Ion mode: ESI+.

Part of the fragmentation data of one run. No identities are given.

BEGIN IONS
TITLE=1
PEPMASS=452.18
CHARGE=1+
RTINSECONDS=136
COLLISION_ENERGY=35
145.02 8
163.00 8
271.06 6
289.04 8
325.06 100
342.10 8
END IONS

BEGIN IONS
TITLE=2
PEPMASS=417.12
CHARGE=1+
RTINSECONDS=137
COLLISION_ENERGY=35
150.06 10
168.19 17
254.11 61
255.16 25
326.23 15
327.09 100
335.24 11
371.10 15
372.05 13
373.08 14
381.29 10
398.14 35
399.08 70
400.07 20
END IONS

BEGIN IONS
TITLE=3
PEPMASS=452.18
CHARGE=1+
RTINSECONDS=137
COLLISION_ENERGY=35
144.99 9
162.99 8
237.05 2
271.07 7
289.06 8
325.07 100
342.10 7
END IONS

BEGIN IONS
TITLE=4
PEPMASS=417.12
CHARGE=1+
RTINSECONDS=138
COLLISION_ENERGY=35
150.09 15
168.14 20
254.15 71
255.10 29
327.02 100
335.32 13
361.28 11
370.14 13
371.03 20
372.15 16
373.17 14
381.07 12
398.12 44
399.16 73
END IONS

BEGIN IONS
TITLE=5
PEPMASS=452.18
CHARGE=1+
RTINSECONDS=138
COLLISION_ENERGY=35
145.02 9
163.01 8
271.07 7
289.04 9
324.99 100
342.21 7
407.95 3
END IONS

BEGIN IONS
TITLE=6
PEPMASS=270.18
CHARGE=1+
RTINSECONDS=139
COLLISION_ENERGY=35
95.05 15
112.06 73
136.06 4
137.07 4
141.05 2
234.16 18
251.33 6
252.17 100
END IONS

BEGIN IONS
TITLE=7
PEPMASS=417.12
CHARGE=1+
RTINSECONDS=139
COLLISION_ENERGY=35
150.15 41
167.99 31
254.08 91
255.15 40
297.04 16
327.04 68
336.12 16
357.16 24
371.09 27
372.12 17
373.02 15
381.05 22
398.07 41
399.08 100
END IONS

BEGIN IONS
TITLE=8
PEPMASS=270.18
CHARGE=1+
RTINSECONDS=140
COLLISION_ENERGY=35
95.08 15
112.05 73
136.05 3
137.09 3
141.10 3
234.13 17
251.31 4
252.21 100
END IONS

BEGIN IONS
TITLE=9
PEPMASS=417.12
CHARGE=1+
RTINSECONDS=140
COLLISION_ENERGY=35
150.02 15
168.03 44
254.17 91
255.18 39
327.10 71
335.17 11
357.13 16
370.21 22
371.19 22
381.18 13
398.14 50
399.10 100
400.19 21
407.80 12
END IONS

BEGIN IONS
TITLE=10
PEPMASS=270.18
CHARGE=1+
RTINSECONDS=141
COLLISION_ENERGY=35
95.07 13
112.12 76
136.01 3
137.12 2
141.07 2
234.18 15
251.32 5
252.14 100
253.04 2
END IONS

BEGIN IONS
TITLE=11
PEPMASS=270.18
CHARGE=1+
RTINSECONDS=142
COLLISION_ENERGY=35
95.04 14
112.06 83
136.00 3
137.11 3
234.14 15
251.40 10
252.21 100
END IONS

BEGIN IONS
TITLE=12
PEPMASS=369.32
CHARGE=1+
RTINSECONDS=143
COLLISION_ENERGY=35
112.06 7
129.15 26
203.27 5
223.17 7
224.19 15
241.22 2
294.37 2
295.23 100
296.18 6
351.30 36
352.25 15
END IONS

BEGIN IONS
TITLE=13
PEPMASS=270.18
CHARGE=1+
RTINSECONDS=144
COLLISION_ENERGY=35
95.08 13
112.10 77
136.10 3
137.08 4
224.15 2
234.20 11
251.17 7
252.17 100
END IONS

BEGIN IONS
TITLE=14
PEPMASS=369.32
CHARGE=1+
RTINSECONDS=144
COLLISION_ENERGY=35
111.53 2
112.20 4
129.15 26
203.25 4
223.21 7
224.18 13
295.23 100
296.22 7
351.31 33
352.26 14
360.65 3
END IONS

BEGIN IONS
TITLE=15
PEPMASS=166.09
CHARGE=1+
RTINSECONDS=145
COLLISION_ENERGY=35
120.01 100
149.08 6
END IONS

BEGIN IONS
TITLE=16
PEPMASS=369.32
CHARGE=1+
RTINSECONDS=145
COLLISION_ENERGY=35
112.07 6
129.15 26
203.25 4
223.21 7
224.20 14
295.22 100
296.24 6
351.32 32
352.28 18
360.71 3
END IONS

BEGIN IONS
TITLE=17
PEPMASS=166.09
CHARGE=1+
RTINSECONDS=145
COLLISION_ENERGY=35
119.97 100
149.07 7
END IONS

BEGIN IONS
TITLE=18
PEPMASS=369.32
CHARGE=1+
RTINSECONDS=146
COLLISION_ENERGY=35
112.07 6
129.13 26
203.25 4
223.18 7
224.20 13
295.28 100
296.22 6
351.28 32
352.30 15
360.67 2
END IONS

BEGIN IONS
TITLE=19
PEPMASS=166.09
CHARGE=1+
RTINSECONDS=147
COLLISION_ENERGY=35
120.00 100
149.09 6
END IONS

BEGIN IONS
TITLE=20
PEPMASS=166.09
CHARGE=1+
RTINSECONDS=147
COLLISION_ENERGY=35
120.16 100
149.04 6
END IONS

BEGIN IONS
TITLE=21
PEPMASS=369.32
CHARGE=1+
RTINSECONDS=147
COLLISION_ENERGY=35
112.14 6
129.14 28
203.28 4
223.22 7
224.19 14
295.25 100
296.23 8
351.27 32
352.32 16
360.69 2
END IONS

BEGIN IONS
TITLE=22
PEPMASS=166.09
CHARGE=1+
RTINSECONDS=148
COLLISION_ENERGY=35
119.97 100
148.24 2
149.04 5
END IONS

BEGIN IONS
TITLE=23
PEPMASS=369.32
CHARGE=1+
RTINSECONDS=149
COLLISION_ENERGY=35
112.10 7
129.15 26
203.25 4
223.24 8
224.23 13
295.22 100
296.26 6
351.31 32
352.32 17
END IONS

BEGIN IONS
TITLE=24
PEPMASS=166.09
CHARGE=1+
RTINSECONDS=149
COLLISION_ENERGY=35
119.97 100
149.01 6
END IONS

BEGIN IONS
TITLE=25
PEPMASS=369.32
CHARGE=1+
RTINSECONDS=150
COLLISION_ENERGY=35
112.09 5
129.10 27
203.23 5
223.20 8
224.19 15
295.25 100
296.21 8
351.27 31
352.29 16
END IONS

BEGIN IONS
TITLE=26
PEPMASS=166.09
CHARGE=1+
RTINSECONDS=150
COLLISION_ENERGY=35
120.09 100
149.02 5
END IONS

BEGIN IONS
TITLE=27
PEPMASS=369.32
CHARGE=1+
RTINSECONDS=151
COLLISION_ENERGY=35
111.96 5
129.10 26
203.23 4
223.20 7
224.19 14
295.21 100
296.23 9
351.31 33
352.27 17
END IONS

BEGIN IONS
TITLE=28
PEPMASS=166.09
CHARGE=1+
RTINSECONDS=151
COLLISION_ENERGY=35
120.14 100
121.06 15
149.04 6
END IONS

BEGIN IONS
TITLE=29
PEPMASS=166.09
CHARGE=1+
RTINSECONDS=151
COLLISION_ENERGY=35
120.11 100
149.01 6
END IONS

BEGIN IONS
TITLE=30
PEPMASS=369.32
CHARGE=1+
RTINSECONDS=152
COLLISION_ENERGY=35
111.95 6
129.14 27
203.24 5
223.21 7
224.20 12
295.25 100
296.19 9
351.29 39
352.28 18
END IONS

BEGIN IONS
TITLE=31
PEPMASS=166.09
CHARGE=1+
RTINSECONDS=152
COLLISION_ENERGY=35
120.07 100
121.02 14
149.07 6
END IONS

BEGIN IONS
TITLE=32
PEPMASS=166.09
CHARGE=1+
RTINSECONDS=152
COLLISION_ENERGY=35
120.01 100
149.09 6
END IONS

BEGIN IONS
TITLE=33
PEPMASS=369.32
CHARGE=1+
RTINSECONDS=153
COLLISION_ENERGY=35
111.96 6
129.13 26
203.24 5
223.22 7
224.19 13
295.24 100
296.24 5
351.31 38
352.26 17
END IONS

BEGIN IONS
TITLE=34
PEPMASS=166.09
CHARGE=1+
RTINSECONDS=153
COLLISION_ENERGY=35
120.14 100
121.06 15
149.06 6
END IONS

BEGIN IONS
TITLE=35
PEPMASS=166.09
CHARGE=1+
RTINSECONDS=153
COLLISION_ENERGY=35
120.07 100
149.06 6
END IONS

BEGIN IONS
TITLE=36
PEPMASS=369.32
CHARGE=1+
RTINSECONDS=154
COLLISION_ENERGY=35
112.15 5
129.15 30
203.24 5
204.10 2
208.07 4
223.20 8
224.21 14
295.25 100
296.21 10
351.26 42
352.30 21
END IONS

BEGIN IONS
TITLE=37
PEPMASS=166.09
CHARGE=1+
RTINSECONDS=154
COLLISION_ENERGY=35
120.03 100
121.06 14
149.03 6
END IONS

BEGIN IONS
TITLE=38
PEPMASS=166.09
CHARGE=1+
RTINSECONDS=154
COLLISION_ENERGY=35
120.10 100
149.01 5
END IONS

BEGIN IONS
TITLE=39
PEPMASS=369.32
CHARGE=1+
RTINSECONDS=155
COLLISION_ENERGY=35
112.04 6
129.14 28
203.29 5
204.09 2
208.14 5
223.20 8
224.22 14
295.27 100
296.25 11
351.33 42
352.30 19
END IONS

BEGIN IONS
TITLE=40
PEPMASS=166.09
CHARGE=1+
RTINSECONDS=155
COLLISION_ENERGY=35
120.03 100
121.02 16
149.04 6
END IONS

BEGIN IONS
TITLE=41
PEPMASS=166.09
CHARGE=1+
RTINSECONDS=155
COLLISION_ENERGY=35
120.03 100
149.02 6
END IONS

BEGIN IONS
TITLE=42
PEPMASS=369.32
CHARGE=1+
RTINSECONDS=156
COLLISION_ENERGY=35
112.03 8
129.13 28
203.24 5
208.12 5
223.25 8
224.23 13
295.21 100
296.27 9
350.73 2
351.35 38
352.30 20
END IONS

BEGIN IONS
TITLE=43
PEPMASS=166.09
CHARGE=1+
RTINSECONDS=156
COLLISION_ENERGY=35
120.16 100
121.06 15
148.24 2
149.04 5
END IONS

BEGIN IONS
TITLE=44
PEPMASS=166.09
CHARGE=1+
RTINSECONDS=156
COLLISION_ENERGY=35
120.13 100
149.09 6
END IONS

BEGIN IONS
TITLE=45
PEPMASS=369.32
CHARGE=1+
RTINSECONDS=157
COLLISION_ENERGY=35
112.06 4
129.14 28
191.17 2
203.25 5
208.06 7
223.21 8
224.21 14
277.21 2
295.23 100
296.24 11
351.34 43
352.29 20
353.28 2
END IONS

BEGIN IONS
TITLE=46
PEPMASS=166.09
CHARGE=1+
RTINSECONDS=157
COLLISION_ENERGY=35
120.11 100
121.06 15
149.06 6
END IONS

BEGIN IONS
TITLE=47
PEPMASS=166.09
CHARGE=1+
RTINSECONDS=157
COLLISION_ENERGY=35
120.05 100
149.08 6
END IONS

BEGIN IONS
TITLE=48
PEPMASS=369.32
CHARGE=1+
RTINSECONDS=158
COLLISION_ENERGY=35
112.13 4
129.12 28
203.26 4
208.10 5
223.20 7
224.18 15
294.62 2
295.25 100
296.23 9
351.32 45
352.25 20
END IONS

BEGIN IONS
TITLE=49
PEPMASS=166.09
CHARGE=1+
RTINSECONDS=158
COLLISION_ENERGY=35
119.98 100
121.02 15
148.99 6
END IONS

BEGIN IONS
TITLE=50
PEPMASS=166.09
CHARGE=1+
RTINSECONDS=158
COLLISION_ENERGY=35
120.05 100
149.08 6
END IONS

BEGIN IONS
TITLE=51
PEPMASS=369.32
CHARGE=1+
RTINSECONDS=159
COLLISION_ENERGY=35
112.08 6
129.13 26
203.23 4
206.16 3
208.09 4
223.21 7
224.19 13
295.23 100
296.18 6
351.31 41
352.26 17
END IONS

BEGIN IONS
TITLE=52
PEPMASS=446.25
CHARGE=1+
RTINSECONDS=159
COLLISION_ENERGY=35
142.12 2
266.21 8
284.19 100
428.25 2
END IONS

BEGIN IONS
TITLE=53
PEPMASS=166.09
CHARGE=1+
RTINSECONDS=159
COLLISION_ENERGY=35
120.08 100
149.09 6
END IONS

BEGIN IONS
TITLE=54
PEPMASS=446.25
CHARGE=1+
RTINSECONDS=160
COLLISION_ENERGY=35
266.20 8
284.21 100
428.17 2
END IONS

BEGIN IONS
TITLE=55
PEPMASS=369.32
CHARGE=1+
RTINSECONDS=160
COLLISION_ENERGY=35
111.95 7
129.14 28
203.25 4
206.07 2
208.07 9
223.23 8
224.15 14
295.25 100
296.23 10
351.29 43
352.25 21
END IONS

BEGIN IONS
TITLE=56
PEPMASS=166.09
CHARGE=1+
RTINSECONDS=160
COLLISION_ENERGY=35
120.14 100
149.06 6
END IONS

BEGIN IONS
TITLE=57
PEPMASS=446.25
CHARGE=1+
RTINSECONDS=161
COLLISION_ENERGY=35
266.23 7
284.21 100
428.20 2
END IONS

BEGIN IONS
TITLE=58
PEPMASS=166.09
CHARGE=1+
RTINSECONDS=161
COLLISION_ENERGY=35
120.03 100
149.05 6
END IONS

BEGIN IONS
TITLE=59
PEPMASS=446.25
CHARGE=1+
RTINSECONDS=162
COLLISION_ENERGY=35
266.23 8
284.16 100
428.24 3
END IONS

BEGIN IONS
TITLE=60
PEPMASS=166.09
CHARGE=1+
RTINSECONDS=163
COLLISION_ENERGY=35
120.11 100
149.11 6
END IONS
